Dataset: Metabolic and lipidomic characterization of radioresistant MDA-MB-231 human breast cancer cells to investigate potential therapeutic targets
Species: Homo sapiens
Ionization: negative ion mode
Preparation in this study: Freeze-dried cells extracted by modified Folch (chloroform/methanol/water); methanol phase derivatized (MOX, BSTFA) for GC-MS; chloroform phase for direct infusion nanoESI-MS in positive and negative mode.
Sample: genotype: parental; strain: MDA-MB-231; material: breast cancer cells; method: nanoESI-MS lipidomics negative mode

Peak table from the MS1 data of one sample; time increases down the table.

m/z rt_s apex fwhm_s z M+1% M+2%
569.2 10 3.2e3 5 - - -
746.5 10 2.6e3 7 - - -
816.4 10 2.3e3 1 - - -
1067.0 10 3.2e3 14 - - -
844.4 10 2.5e3 4 - - -
617.5 10 2.4e3 2 - - -
593.3 10 3.7e3 6 - - -
557.3 10 3.2e3 2 - - -
883.6 10 3.1e3 3 - - -
750.6 10 2.5e3 4 - - -
600.5 10 2.5e3 2 - - -
575.8 10 2.4e3 1 - - -
1059.1 10 2.3e3 1 - - -
747.6 10 6.0e3 4 - - -
886.7 10 4.5e3 1 - - -
618.1 10 3.4e3 8 - - -
1064.3 10 3.0e3 11 1 71 -
1038.5 10 2.9e3 8 1 105 -
642.4 10 2.4e3 3 - - -
621.0 10 2.3e3 7 - - -
785.4 11 6.2e3 1 - - -
835.6 11 5.9e3 5 - - -
593.5 11 5.5e3 5 - - -
807.2 11 5.1e3 4 - - -
748.6 11 4.7e3 5 - - -
588.9 11 3.8e3 7 - - -
616.5 11 3.4e3 1 - - -
613.8 11 3.4e3 3 - - -
1065.1 11 3.1e3 7 - - -
820.4 11 2.4e3 5 - - -
811.3 11 2.3e3 9 - - -
580.9 11 3.4e3 17 - - -
776.6 11 3.3e3 6 - - -
804.5 11 3.0e3 5 - - -
889.6 11 2.8e3 6 - - -
1088.0 11 2.6e3 3 - - -
613.2 11 4.3e3 4 - - -
576.0 11 4.1e3 7 - - -
559.8 11 3.9e3 4 - - -
831.5 11 3.2e3 16 - - -
774.6 11 3.0e3 4 - - -
550.7 11 2.4e3 5 - - -
1032.6 11 2.3e3 1 - - -
558.8 11 6.6e3 6 - - -
861.6 11 4.1e3 5 - - -
581.9 11 3.3e3 1 - - -
552.0 11 3.0e3 3 - - -
666.2 11 2.6e3 6 - - -
836.5 11 5.4e3 8 1 54 -
864.6 11 4.1e3 5 - - -
722.6 11 3.2e3 5 - - -
540.1 11 2.9e3 2 - - -
633.1 11 2.7e3 3 - - -
816.5 11 2.6e3 4 1 83 -
507.0 11 2.5e3 12 - - -
623.7 11 2.5e3 3 - - -
818.4 11 5.2e3 5 - - -
834.6 11 3.5e3 8 - - -
641.9 11 3.0e3 5 - - -
626.2 11 2.9e3 8 - - -
749.5 11 2.9e3 10 - - -
634.7 11 2.3e3 10 - - -
592.2 11 4.7e3 4 - - -
580.2 11 4.0e3 4 - - -
558.1 11 3.5e3 8 - - -
593.1 11 3.2e3 4 - - -
556.3 11 2.5e3 7 - - -
596.8 11 2.4e3 1 - - -
582.7 11 5.5e3 4 - - -
587.8 11 5.0e3 9 - - -
806.5 11 3.8e3 4 - - -
606.3 11 3.1e3 12 - - -
719.7 11 2.5e3 1 - - -
1039.2 12 2.7e3 3 1 104 -
648.3 12 2.6e3 6 - - -
624.1 12 2.5e3 13 - - -
846.4 12 2.4e3 3 1 65 -
862.5 12 2.3e3 4 - - -
790.4 12 5.2e3 4 1 54 -
759.5 12 5.1e3 6 - - -
567.1 12 4.5e3 5 - - -
819.4 12 3.1e3 4 1 75 -
838.5 12 2.6e3 6 - - -
630.1 12 2.4e3 9 - - -
785.2 12 6.2e3 6 - - -
582.9 12 6.0e3 10 - - -
510.9 12 4.3e3 4 - - -
721.6 12 2.5e3 7 - - -
579.4 12 2.5e3 2 - - -
812.4 12 2.5e3 14 - - -
613.8 12 3.3e3 2 - - -
631.0 12 3.1e3 7 - - -
821.7 12 2.8e3 2 - - -
833.3 12 2.6e3 1 - - -
508.2 12 2.5e3 10 - - -
551.5 12 2.4e3 2 - - -
624.4 12 2.4e3 4 - - -
619.0 12 2.3e3 8 - - -
559.3 12 4.8e3 2 - - -
551.2 12 3.0e3 6 - - -
